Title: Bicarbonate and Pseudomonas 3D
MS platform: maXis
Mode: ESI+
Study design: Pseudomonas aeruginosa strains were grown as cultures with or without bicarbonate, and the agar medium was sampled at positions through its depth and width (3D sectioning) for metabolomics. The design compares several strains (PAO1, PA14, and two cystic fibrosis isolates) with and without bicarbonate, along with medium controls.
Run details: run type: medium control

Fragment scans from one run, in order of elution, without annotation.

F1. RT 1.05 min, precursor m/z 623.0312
| m/z | int |
| :-: | :-: |
| 123.008 | 37 |
| 137.047 | 36 |
| 290.929 | 35 |
| 324.058 | 38 |
| 332.993 | 43 |
| 353.967 | 37 |
| 378.863 | 44 |
| 477.996 | 39 |
| 481.754 | 37 |
| 486.390 | 35 |
| 540.001 | 100 |
| 540.058 | 42 |
| 541.010 | 39 |
| 623.036 | 63 |

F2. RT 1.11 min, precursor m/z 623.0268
| m/z | int |
| :-: | :-: |
| 227.935 | 45 |
| 313.208 | 42 |
| 329.968 | 52 |
| 334.926 | 53 |
| 358.172 | 46 |
| 363.393 | 54 |
| 429.828 | 45 |
| 456.981 | 47 |
| 475.990 | 41 |
| 477.974 | 43 |
| 522.806 | 57 |
| 540.003 | 100 |
| 558.029 | 41 |
| 623.032 | 66 |

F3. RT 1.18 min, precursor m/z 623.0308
| m/z | int |
| :-: | :-: |
| 153.044 | 74 |
| 181.078 | 78 |
| 185.968 | 71 |
| 254.931 | 67 |
| 299.058 | 79 |
| 312.010 | 67 |
| 347.875 | 61 |
| 365.199 | 61 |
| 412.112 | 62 |
| 413.991 | 63 |
| 435.692 | 100 |
| 519.462 | 66 |
| 540.006 | 96 |
| 623.033 | 82 |

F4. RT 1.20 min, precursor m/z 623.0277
| m/z | int |
| :-: | :-: |
| 337.261 | 32 |
| 372.890 | 33 |
| 393.956 | 19 |
| 395.758 | 22 |
| 428.926 | 18 |
| 477.985 | 33 |
| 489.731 | 22 |
| 490.356 | 19 |
| 501.810 | 22 |
| 539.999 | 33 |
| 570.102 | 32 |
| 580.778 | 26 |
| 606.234 | 30 |
| 623.037 | 100 |

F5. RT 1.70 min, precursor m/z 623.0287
| m/z | int |
| :-: | :-: |
| 270.981 | 34 |
| 349.966 | 56 |
| 354.933 | 41 |
| 359.252 | 35 |
| 371.958 | 36 |
| 382.859 | 33 |
| 415.967 | 34 |
| 420.805 | 52 |
| 454.029 | 40 |
| 477.986 | 45 |
| 488.905 | 34 |
| 540.009 | 100 |
| 559.017 | 43 |
| 623.028 | 54 |

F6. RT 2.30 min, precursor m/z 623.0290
| m/z | int |
| :-: | :-: |
| 152.062 | 66 |
| 307.989 | 65 |
| 350.234 | 83 |
| 355.221 | 70 |
| 391.908 | 100 |
| 415.971 | 55 |
| 439.192 | 66 |
| 446.441 | 89 |
| 475.986 | 60 |
| 528.992 | 63 |
| 540.011 | 90 |
| 542.898 | 76 |
| 558.027 | 86 |
| 587.110 | 61 |

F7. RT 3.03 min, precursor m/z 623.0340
| m/z | int |
| :-: | :-: |
| 86.060 | 74 |
| 171.077 | 62 |
| 186.125 | 55 |
| 210.088 | 60 |
| 229.107 | 65 |
| 263.046 | 52 |
| 329.953 | 53 |
| 366.178 | 62 |
| 395.972 | 71 |
| 453.707 | 50 |
| 455.994 | 53 |
| 469.228 | 56 |
| 540.004 | 65 |
| 623.037 | 100 |

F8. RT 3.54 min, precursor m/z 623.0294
| m/z | int |
| :-: | :-: |
| 99.078 | 61 |
| 113.021 | 68 |
| 187.193 | 65 |
| 207.111 | 64 |
| 216.092 | 66 |
| 235.072 | 66 |
| 306.049 | 62 |
| 319.264 | 70 |
| 400.864 | 100 |
| 415.968 | 64 |
| 512.248 | 65 |
| 536.420 | 72 |
| 540.024 | 91 |
| 558.004 | 63 |

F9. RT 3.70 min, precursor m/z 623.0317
| m/z | int |
| :-: | :-: |
| 84.043 | 37 |
| 86.096 | 30 |
| 102.054 | 30 |
| 349.096 | 28 |
| 394.868 | 27 |
| 412.185 | 34 |
| 430.817 | 29 |
| 438.209 | 30 |
| 442.234 | 26 |
| 458.375 | 38 |
| 482.055 | 27 |
| 484.086 | 28 |
| 520.136 | 28 |
| 623.033 | 100 |

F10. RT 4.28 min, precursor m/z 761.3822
| m/z | int |
| :-: | :-: |
| 129.102 | 19 |
| 152.052 | 13 |
| 201.122 | 14 |
| 203.102 | 100 |
| 204.106 | 22 |
| 204.133 | 14 |
| 271.138 | 13 |
| 300.162 | 15 |
| 316.199 | 15 |
| 399.241 | 15 |
| 421.213 | 15 |
| 487.197 | 20 |
| 517.773 | 13 |
| 743.247 | 15 |

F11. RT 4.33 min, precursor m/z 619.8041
| m/z | int |
| :-: | :-: |
| 188.068 | 100 |
| 211.080 | 51 |
| 291.944 | 62 |
| 313.201 | 55 |
| 342.344 | 67 |
| 355.169 | 57 |
| 407.843 | 57 |
| 413.899 | 66 |
| 437.000 | 62 |
| 469.289 | 55 |
| 485.142 | 54 |
| 497.133 | 56 |
| 512.104 | 57 |
| 525.246 | 57 |

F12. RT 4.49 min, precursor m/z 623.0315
| m/z | int |
| :-: | :-: |
| 129.104 | 48 |
| 138.061 | 42 |
| 225.123 | 52 |
| 234.868 | 37 |
| 291.934 | 39 |
| 378.225 | 41 |
| 379.920 | 37 |
| 390.057 | 37 |
| 395.975 | 38 |
| 412.908 | 40 |
| 501.717 | 45 |
| 565.967 | 43 |
| 612.289 | 37 |
| 623.032 | 100 |

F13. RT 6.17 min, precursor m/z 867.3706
| m/z | int |
| :-: | :-: |
| 313.374 | 2 |
| 337.269 | 2 |
| 360.667 | 2 |
| 399.949 | 3 |
| 443.745 | 3 |
| 453.119 | 3 |
| 453.168 | 100 |
| 453.277 | 3 |
| 454.171 | 43 |
| 454.227 | 2 |
| 455.028 | 3 |
| 455.166 | 11 |
| 456.168 | 4 |
| 680.263 | 2 |

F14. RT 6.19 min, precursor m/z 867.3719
| m/z | int |
| :-: | :-: |
| 404.673 | 2 |
| 437.196 | 4 |
| 438.199 | 4 |
| 439.196 | 2 |
| 453.168 | 100 |
| 453.224 | 4 |
| 454.171 | 23 |
| 455.169 | 10 |
| 456.166 | 3 |
| 573.620 | 2 |

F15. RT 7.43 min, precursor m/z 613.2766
| m/z | int |
| :-: | :-: |
| 146.135 | 11 |
| 167.994 | 11 |
| 301.145 | 38 |
| 302.146 | 19 |
| 304.125 | 13 |
| 333.197 | 16 |
| 333.240 | 22 |
| 335.126 | 100 |
| 335.219 | 19 |
| 336.128 | 33 |
| 336.229 | 19 |
| 341.310 | 11 |
| 425.403 | 15 |
| 611.365 | 11 |

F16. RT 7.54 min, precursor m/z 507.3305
| m/z | int |
| :-: | :-: |
| 67.985 | 9 |
| 97.103 | 12 |
| 143.988 | 11 |
| 180.050 | 10 |
| 204.150 | 11 |
| 230.089 | 10 |
| 243.119 | 9 |
| 279.197 | 12 |
| 288.953 | 10 |
| 318.149 | 9 |
| 327.231 | 10 |
| 327.287 | 16 |
| 367.318 | 10 |
| 507.327 | 100 |

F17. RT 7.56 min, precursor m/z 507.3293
| m/z | int |
| :-: | :-: |
| 98.036 | 11 |
| 104.114 | 17 |
| 109.101 | 12 |
| 124.938 | 22 |
| 155.070 | 10 |
| 157.032 | 11 |
| 162.053 | 11 |
| 225.031 | 12 |
| 279.167 | 10 |
| 367.323 | 18 |
| 378.291 | 11 |
| 408.148 | 11 |
| 505.348 | 11 |
| 507.328 | 100 |

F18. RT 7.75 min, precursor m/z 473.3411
| m/z | int |
| :-: | :-: |
| 124.079 | 15 |
| 152.064 | 15 |
| 179.128 | 16 |
| 195.115 | 13 |
| 202.128 | 16 |
| 218.900 | 14 |
| 262.254 | 16 |
| 267.186 | 15 |
| 274.092 | 13 |
| 279.157 | 19 |
| 337.199 | 13 |
| 391.805 | 14 |
| 433.164 | 15 |
| 473.338 | 100 |

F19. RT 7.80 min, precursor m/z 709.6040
| m/z | int |
| :-: | :-: |
| 107.047 | 13 |
| 179.045 | 14 |
| 181.086 | 14 |
| 184.074 | 55 |
| 283.123 | 16 |
| 321.242 | 21 |
| 365.236 | 17 |
| 365.268 | 13 |
| 366.296 | 100 |
| 366.348 | 13 |
| 367.297 | 17 |
| 407.313 | 15 |
| 415.244 | 16 |
| 566.572 | 16 |

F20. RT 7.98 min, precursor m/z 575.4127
| m/z | int |
| :-: | :-: |
| 184.073 | 11 |
| 204.109 | 12 |
| 248.178 | 14 |
| 260.708 | 11 |
| 285.224 | 11 |
| 294.050 | 11 |
| 305.244 | 11 |
| 309.169 | 11 |
| 321.238 | 14 |
| 343.242 | 11 |
| 385.249 | 11 |
| 393.312 | 11 |
| 451.681 | 11 |
| 575.413 | 100 |

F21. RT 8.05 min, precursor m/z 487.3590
| m/z | int |
| :-: | :-: |
| 134.997 | 15 |
| 185.075 | 13 |
| 199.151 | 14 |
| 211.916 | 14 |
| 227.125 | 18 |
| 237.058 | 15 |
| 249.141 | 15 |
| 259.090 | 14 |
| 309.253 | 17 |
| 327.183 | 15 |
| 331.975 | 18 |
| 337.211 | 15 |
| 446.105 | 15 |
| 487.361 | 100 |

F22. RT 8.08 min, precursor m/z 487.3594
| m/z | int |
| :-: | :-: |
| 108.086 | 15 |
| 166.107 | 12 |
| 184.083 | 15 |
| 185.123 | 11 |
| 189.101 | 11 |
| 202.028 | 14 |
| 231.085 | 13 |
| 285.180 | 12 |
| 348.988 | 12 |
| 367.219 | 13 |
| 411.294 | 11 |
| 428.213 | 12 |
| 428.712 | 15 |
| 487.358 | 100 |

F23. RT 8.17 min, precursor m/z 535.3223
| m/z | int |
| :-: | :-: |
| 132.099 | 13 |
| 214.109 | 13 |
| 228.106 | 13 |
| 229.094 | 13 |
| 230.140 | 14 |
| 247.089 | 13 |
| 264.268 | 47 |
| 264.890 | 15 |
| 282.278 | 21 |
| 321.109 | 13 |
| 359.753 | 14 |
| 532.386 | 14 |
| 533.210 | 13 |
| 535.322 | 100 |

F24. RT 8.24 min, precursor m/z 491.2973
| m/z | int |
| :-: | :-: |
| 97.066 | 22 |
| 111.037 | 23 |
| 150.076 | 21 |
| 163.072 | 21 |
| 182.112 | 23 |
| 213.162 | 23 |
| 247.127 | 21 |
| 267.212 | 22 |
| 268.187 | 24 |
| 279.197 | 24 |
| 292.076 | 21 |
| 347.260 | 22 |
| 369.314 | 23 |
| 491.298 | 100 |

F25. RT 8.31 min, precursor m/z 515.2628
| m/z | int |
| :-: | :-: |
| 123.111 | 12 |
| 124.086 | 12 |
| 142.934 | 12 |
| 167.109 | 12 |
| 284.158 | 12 |
| 286.172 | 14 |
| 295.206 | 13 |
| 307.229 | 15 |
| 343.198 | 14 |
| 367.128 | 13 |
| 395.317 | 20 |
| 456.336 | 13 |
| 478.331 | 12 |
| 515.263 | 100 |

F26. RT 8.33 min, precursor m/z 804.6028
| m/z | int |
| :-: | :-: |
| 77.993 | 12 |
| 85.102 | 27 |
| 133.087 | 19 |
| 134.089 | 12 |
| 175.096 | 15 |
| 177.111 | 37 |
| 184.074 | 100 |
| 184.110 | 12 |
| 185.072 | 12 |
| 265.285 | 14 |
| 284.007 | 15 |
| 285.279 | 15 |
| 649.552 | 12 |
| 804.599 | 22 |

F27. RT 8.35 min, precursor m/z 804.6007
| m/z | int |
| :-: | :-: |
| 86.097 | 12 |
| 109.103 | 14 |
| 133.085 | 15 |
| 146.984 | 18 |
| 184.072 | 100 |
| 185.075 | 19 |
| 227.199 | 19 |
| 287.009 | 12 |
| 325.215 | 12 |
| 361.201 | 11 |
| 464.182 | 12 |
| 503.307 | 11 |
| 729.277 | 11 |
| 804.608 | 22 |

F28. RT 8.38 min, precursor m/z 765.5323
| m/z | int |
| :-: | :-: |
| 85.105 | 11 |
| 120.965 | 20 |
| 158.119 | 10 |
| 160.030 | 10 |
| 178.118 | 10 |
| 184.073 | 100 |
| 185.073 | 27 |
| 341.302 | 10 |
| 369.256 | 12 |
| 449.187 | 12 |
| 625.522 | 12 |
| 627.536 | 23 |
| 628.539 | 11 |
| 765.531 | 79 |

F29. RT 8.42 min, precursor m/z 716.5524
| m/z | int |
| :-: | :-: |
| 89.056 | 24 |
| 177.115 | 21 |
| 184.074 | 70 |
| 265.253 | 18 |
| 351.245 | 20 |
| 361.233 | 19 |
| 361.270 | 40 |
| 363.248 | 24 |
| 377.260 | 18 |
| 378.272 | 23 |
| 378.330 | 28 |
| 573.492 | 22 |
| 577.517 | 100 |
| 578.519 | 29 |

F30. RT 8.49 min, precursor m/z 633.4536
| m/z | int |
| :-: | :-: |
| 196.863 | 14 |
| 293.198 | 14 |
| 303.197 | 20 |
| 305.240 | 31 |
| 307.220 | 15 |
| 321.233 | 14 |
| 331.258 | 14 |
| 333.235 | 21 |
| 350.263 | 14 |
| 351.258 | 20 |
| 365.807 | 14 |
| 373.228 | 15 |
| 378.306 | 16 |
| 633.459 | 100 |

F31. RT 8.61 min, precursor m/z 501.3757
| m/z | int |
| :-: | :-: |
| 90.976 | 13 |
| 101.074 | 14 |
| 141.126 | 12 |
| 149.133 | 14 |
| 194.996 | 17 |
| 202.956 | 15 |
| 221.189 | 12 |
| 234.147 | 13 |
| 235.173 | 13 |
| 254.174 | 14 |
| 342.926 | 15 |
| 351.254 | 13 |
| 419.246 | 14 |
| 501.377 | 100 |

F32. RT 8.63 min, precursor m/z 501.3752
| m/z | int |
| :-: | :-: |
| 111.085 | 11 |
| 178.095 | 12 |
| 178.987 | 14 |
| 184.080 | 16 |
| 196.994 | 11 |
| 237.190 | 10 |
| 284.286 | 14 |
| 292.162 | 11 |
| 294.126 | 12 |
| 323.215 | 11 |
| 339.222 | 11 |
| 383.264 | 11 |
| 458.330 | 12 |
| 501.376 | 100 |

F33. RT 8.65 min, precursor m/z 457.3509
| m/z | int |
| :-: | :-: |
| 121.102 | 10 |
| 134.105 | 7 |
| 154.998 | 9 |
| 189.112 | 8 |
| 194.090 | 8 |
| 201.185 | 7 |
| 207.095 | 8 |
| 283.254 | 8 |
| 293.230 | 8 |
| 327.205 | 8 |
| 339.328 | 8 |
| 397.275 | 7 |
| 425.246 | 8 |
| 457.351 | 100 |

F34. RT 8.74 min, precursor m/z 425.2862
| m/z | int |
| :-: | :-: |
| 84.056 | 14 |
| 91.056 | 16 |
| 119.988 | 16 |
| 129.088 | 15 |
| 149.076 | 14 |
| 162.050 | 15 |
| 164.932 | 14 |
| 199.145 | 15 |
| 217.130 | 15 |
| 324.326 | 100 |
| 325.331 | 23 |
| 326.305 | 37 |
| 364.242 | 16 |
| 425.288 | 79 |

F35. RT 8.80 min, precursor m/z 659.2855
| m/z | int |
| :-: | :-: |
| 170.991 | 9 |
| 227.194 | 9 |
| 319.260 | 15 |
| 321.184 | 9 |
| 335.140 | 10 |
| 342.719 | 9 |
| 349.243 | 12 |
| 375.165 | 9 |
| 491.162 | 10 |
| 520.505 | 12 |
| 582.257 | 10 |
| 583.251 | 14 |
| 594.249 | 10 |
| 659.287 | 100 |

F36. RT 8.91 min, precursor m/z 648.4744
| m/z | int |
| :-: | :-: |
| 109.076 | 15 |
| 193.121 | 14 |
| 264.268 | 45 |
| 278.281 | 16 |
| 279.038 | 17 |
| 282.278 | 22 |
| 363.313 | 14 |
| 389.299 | 17 |
| 405.297 | 15 |
| 410.263 | 15 |
| 412.327 | 14 |
| 576.237 | 14 |
| 645.533 | 20 |
| 648.473 | 100 |

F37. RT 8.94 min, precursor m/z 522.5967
| m/z | int |
| :-: | :-: |
| 119.084 | 6 |
| 143.080 | 6 |
| 184.073 | 6 |
| 224.905 | 6 |
| 227.014 | 6 |
| 239.122 | 6 |
| 249.134 | 7 |
| 251.238 | 5 |
| 253.150 | 6 |
| 268.301 | 6 |
| 270.312 | 10 |
| 464.506 | 6 |
| 465.511 | 6 |
| 522.596 | 100 |

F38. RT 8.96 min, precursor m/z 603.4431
| m/z | int |
| :-: | :-: |
| 95.086 | 8 |
| 121.104 | 9 |
| 165.165 | 7 |
| 207.123 | 7 |
| 227.230 | 7 |
| 237.195 | 8 |
| 319.261 | 12 |
| 333.272 | 11 |
| 368.244 | 7 |
| 404.133 | 7 |
| 506.362 | 7 |
| 517.407 | 7 |
| 601.355 | 7 |
| 603.442 | 100 |

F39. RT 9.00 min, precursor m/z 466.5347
| m/z | int |
| :-: | :-: |
| 95.086 | 9 |
| 143.092 | 7 |
| 157.106 | 8 |
| 159.076 | 9 |
| 184.073 | 10 |
| 225.078 | 8 |
| 231.043 | 7 |
| 235.200 | 7 |
| 252.158 | 7 |
| 265.117 | 8 |
| 385.805 | 8 |
| 424.282 | 8 |
| 429.371 | 8 |
| 466.534 | 100 |

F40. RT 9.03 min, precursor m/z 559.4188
| m/z | int |
| :-: | :-: |
| 95.083 | 11 |
| 126.056 | 16 |
| 128.106 | 13 |
| 161.015 | 11 |
| 274.063 | 11 |
| 279.147 | 11 |
| 311.154 | 11 |
| 334.290 | 11 |
| 473.246 | 12 |
| 478.336 | 12 |
| 494.260 | 11 |
| 557.239 | 11 |
| 557.417 | 11 |
| 559.417 | 100 |

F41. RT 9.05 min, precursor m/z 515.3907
| m/z | int |
| :-: | :-: |
| 85.100 | 10 |
| 94.070 | 8 |
| 95.104 | 9 |
| 107.049 | 6 |
| 143.983 | 7 |
| 165.108 | 8 |
| 205.920 | 10 |
| 257.238 | 10 |
| 293.242 | 8 |
| 310.110 | 7 |
| 400.287 | 8 |
| 422.271 | 7 |
| 513.499 | 7 |
| 515.391 | 100 |

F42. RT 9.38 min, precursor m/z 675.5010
| m/z | int |
| :-: | :-: |
| 133.091 | 10 |
| 190.108 | 9 |
| 226.140 | 11 |
| 232.128 | 9 |
| 243.121 | 8 |
| 255.236 | 9 |
| 264.124 | 9 |
| 281.990 | 9 |
| 319.142 | 10 |
| 377.185 | 8 |
| 395.298 | 14 |
| 537.597 | 9 |
| 673.539 | 11 |
| 675.499 | 100 |

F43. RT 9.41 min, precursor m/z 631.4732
| m/z | int |
| :-: | :-: |
| 106.052 | 14 |
| 136.907 | 13 |
| 141.125 | 14 |
| 153.083 | 15 |
| 179.117 | 15 |
| 186.122 | 15 |
| 207.074 | 17 |
| 247.167 | 12 |
| 250.186 | 13 |
| 328.236 | 12 |
| 345.284 | 13 |
| 361.312 | 12 |
| 363.294 | 16 |
| 631.477 | 100 |

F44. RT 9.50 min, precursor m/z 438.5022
| m/z | int |
| :-: | :-: |
| 101.071 | 13 |
| 114.092 | 9 |
| 132.993 | 9 |
| 135.115 | 10 |
| 139.100 | 12 |
| 141.066 | 10 |
| 174.109 | 11 |
| 200.041 | 9 |
| 214.246 | 11 |
| 217.224 | 12 |
| 254.198 | 11 |
| 267.267 | 12 |
| 276.172 | 9 |
| 438.501 | 100 |

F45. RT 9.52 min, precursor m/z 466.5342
| m/z | int |
| :-: | :-: |
| 133.085 | 6 |
| 177.127 | 5 |
| 184.075 | 5 |
| 242.214 | 6 |
| 242.284 | 12 |
| 287.269 | 6 |
| 303.304 | 6 |
| 307.256 | 6 |
| 310.089 | 6 |
| 315.291 | 5 |
| 317.281 | 5 |
| 330.213 | 7 |
| 464.319 | 5 |
| 466.535 | 100 |

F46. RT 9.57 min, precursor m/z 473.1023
| m/z | int |
| :-: | :-: |
| 115.874 | 20 |
| 116.051 | 38 |
| 128.145 | 29 |
| 172.115 | 100 |
| 172.142 | 19 |
| 173.120 | 23 |
| 174.072 | 21 |
| 174.108 | 20 |
| 218.071 | 18 |
| 286.032 | 33 |
| 409.341 | 17 |
| 471.106 | 66 |
| 471.336 | 30 |
| 473.107 | 53 |

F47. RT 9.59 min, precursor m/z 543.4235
| m/z | int |
| :-: | :-: |
| 121.099 | 10 |
| 177.162 | 9 |
| 183.930 | 9 |
| 184.071 | 23 |
| 198.153 | 10 |
| 216.156 | 10 |
| 235.246 | 9 |
| 241.105 | 9 |
| 260.223 | 10 |
| 288.206 | 10 |
| 321.291 | 10 |
| 423.984 | 10 |
| 524.416 | 11 |
| 543.420 | 100 |

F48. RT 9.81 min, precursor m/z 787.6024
| m/z | int |
| :-: | :-: |
| 86.095 | 5 |
| 146.982 | 6 |
| 184.074 | 100 |
| 185.078 | 16 |
| 579.530 | 3 |
| 603.524 | 3 |
| 605.545 | 3 |
| 724.491 | 4 |
| 725.500 | 6 |
| 726.502 | 3 |
| 783.578 | 6 |
| 784.575 | 11 |
| 785.591 | 5 |
| 787.607 | 4 |

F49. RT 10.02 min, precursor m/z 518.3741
| m/z | int |
| :-: | :-: |
| 109.099 | 47 |
| 130.109 | 52 |
| 166.109 | 49 |
| 175.102 | 50 |
| 239.128 | 52 |
| 278.148 | 50 |
| 305.131 | 67 |
| 361.194 | 100 |
| 417.259 | 79 |
| 431.346 | 46 |
| 443.384 | 53 |
| 516.404 | 66 |
| 516.770 | 50 |
| 518.379 | 83 |

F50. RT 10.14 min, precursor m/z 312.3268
| m/z | int |
| :-: | :-: |
| 86.097 | 15 |
| 91.050 | 14 |
| 95.083 | 21 |
| 123.116 | 15 |
| 148.093 | 16 |
| 183.138 | 15 |
| 189.036 | 16 |
| 193.119 | 16 |
| 197.885 | 15 |
| 203.183 | 19 |
| 238.124 | 16 |
| 268.263 | 18 |
| 270.112 | 17 |
| 312.326 | 100 |

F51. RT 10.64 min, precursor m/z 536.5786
| m/z | int |
| :-: | :-: |
| 95.088 | 15 |
| 101.072 | 16 |
| 124.042 | 14 |
| 199.151 | 14 |
| 264.267 | 14 |
| 282.281 | 16 |
| 284.290 | 28 |
| 300.292 | 15 |
| 336.791 | 14 |
| 492.552 | 15 |
| 533.385 | 14 |
| 533.428 | 17 |
| 534.408 | 14 |
| 536.573 | 100 |

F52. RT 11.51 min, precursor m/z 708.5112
| m/z | int |
| :-: | :-: |
| 184.074 | 39 |
| 329.170 | 11 |
| 439.204 | 13 |
| 495.270 | 76 |
| 496.266 | 32 |
| 551.328 | 100 |
| 552.333 | 48 |
| 607.390 | 95 |
| 608.391 | 44 |
| 609.394 | 23 |
| 610.387 | 12 |
| 663.451 | 77 |
| 664.460 | 62 |
| 666.471 | 14 |

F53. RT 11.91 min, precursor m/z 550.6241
| m/z | int |
| :-: | :-: |
| 90.978 | 17 |
| 149.131 | 15 |
| 152.130 | 14 |
| 157.155 | 12 |
| 175.140 | 12 |
| 199.164 | 15 |
| 252.261 | 12 |
| 321.182 | 12 |
| 354.201 | 13 |
| 411.267 | 13 |
| 503.462 | 14 |
| 547.462 | 18 |
| 548.369 | 15 |
| 550.625 | 100 |

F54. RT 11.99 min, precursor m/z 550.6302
| m/z | int |
| :-: | :-: |
| 101.070 | 17 |
| 102.068 | 19 |
| 240.243 | 16 |
| 269.313 | 13 |
| 284.303 | 14 |
| 284.350 | 16 |
| 312.225 | 14 |
| 313.183 | 18 |
| 322.705 | 13 |
| 343.987 | 14 |
| 359.276 | 15 |
| 494.558 | 15 |
| 535.567 | 14 |
| 550.633 | 100 |

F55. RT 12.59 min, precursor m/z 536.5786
| m/z | int |
| :-: | :-: |
| 134.981 | 5 |
| 137.145 | 6 |
| 243.132 | 5 |
| 256.274 | 5 |
| 273.097 | 5 |
| 284.298 | 13 |
| 286.318 | 5 |
| 305.212 | 5 |
| 308.339 | 5 |
| 361.185 | 5 |
| 365.174 | 5 |
| 382.149 | 5 |
| 492.551 | 8 |
| 536.577 | 100 |

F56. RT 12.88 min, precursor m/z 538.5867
| m/z | int |
| :-: | :-: |
| 176.065 | 13 |
| 199.170 | 13 |
| 247.980 | 13 |
| 256.266 | 13 |
| 257.277 | 17 |
| 282.280 | 26 |
| 282.314 | 27 |
| 306.705 | 13 |
| 343.219 | 18 |
| 481.285 | 13 |
| 493.348 | 16 |
| 513.326 | 13 |
| 536.572 | 100 |
| 538.588 | 44 |

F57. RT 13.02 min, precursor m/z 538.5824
| m/z | int |
| :-: | :-: |
| 97.107 | 7 |
| 129.052 | 7 |
| 142.098 | 7 |
| 184.976 | 7 |
| 252.267 | 18 |
| 257.253 | 7 |
| 264.268 | 100 |
| 282.277 | 17 |
| 297.094 | 8 |
| 427.420 | 7 |
| 494.539 | 9 |
| 499.115 | 8 |
| 536.571 | 8 |
| 538.590 | 13 |

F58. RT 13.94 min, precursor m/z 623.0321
| m/z | int |
| :-: | :-: |
| 125.991 | 65 |
| 151.979 | 72 |
| 206.974 | 66 |
| 226.066 | 66 |
| 329.959 | 63 |
| 393.967 | 100 |
| 430.063 | 70 |
| 443.812 | 90 |
| 475.224 | 61 |
| 511.101 | 70 |
| 540.004 | 89 |
| 542.042 | 65 |
| 553.636 | 64 |
| 623.033 | 94 |
